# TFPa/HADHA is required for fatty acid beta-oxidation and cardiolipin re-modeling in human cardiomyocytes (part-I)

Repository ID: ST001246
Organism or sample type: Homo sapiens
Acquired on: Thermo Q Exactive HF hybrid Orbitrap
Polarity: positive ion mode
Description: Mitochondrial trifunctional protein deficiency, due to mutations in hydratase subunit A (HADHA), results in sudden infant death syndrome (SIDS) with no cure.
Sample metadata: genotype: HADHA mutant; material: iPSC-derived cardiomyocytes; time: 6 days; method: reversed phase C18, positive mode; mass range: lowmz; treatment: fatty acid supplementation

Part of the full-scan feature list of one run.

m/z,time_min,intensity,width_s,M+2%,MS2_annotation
768.590,5.18,1.3e8,4,13,C44H82NO7P [M+H]+
742.574,5.18,3.0e7,4,-,PC O-34:3; C42H80NO7P [M+H]+
158.027,5.19,8.1e6,17,-,
130.159,5.20,1.9e7,150,-,C8H20N+
186.058,5.20,4.2e6,17,-,
324.217,5.20,3.5e6,15,-,
790.572,5.21,3.4e6,3,-,
816.589,5.22,2.0e6,3,-,
794.606,5.23,7.4e7,4,14,C46H84NO7P [M+H]+
753.588,5.23,7.2e6,3,12,C41H83N2NaO6P+
718.574,5.23,5.8e6,10,10,C40H80NO7P [M+H]+
860.616,5.23,4.7e6,3,16,
773.588,5.23,2.4e6,5,-,
731.606,5.26,3.4e8,4,12,C41H84N2O6P+
724.528,5.26,1.9e8,4,11,
840.575,5.26,7.7e6,6,19,
820.621,5.26,4.6e6,4,15,C48H86NO7P [M+H]+
182.898,5.26,3.6e6,4,-,
605.550,5.26,2.9e6,4,11,
882.607,5.26,2.4e6,4,15,
182.903,5.26,2.1e6,4,-,
746.510,5.26,2.1e6,4,-,
181.129,5.26,1.9e6,4,-,
784.585,5.27,2.0e8,4,14,
196.143,5.27,2.2e6,4,-,
744.590,5.29,2.2e7,4,12,
834.600,5.29,3.8e6,3,-,C48H84NO8P [M+H]+
780.589,5.30,2.1e6,4,-,
734.647,5.30,6.5e6,4,-,
768.553,5.30,5.2e6,3,14,
734.631,5.30,4.8e6,5,-,
756.552,5.30,3.7e6,4,-,
183.895,5.30,2.6e6,4,-,
734.669,5.30,2.1e6,3,-,
130.159,5.31,1.5e7,6,-,C8H20N+
734.570,5.33,8.9e8,4,11,
183.639,5.33,9.1e6,4,-,
183.644,5.33,6.0e6,4,-,
183.890,5.33,4.1e6,4,-,
187.632,5.33,2.4e6,5,-,
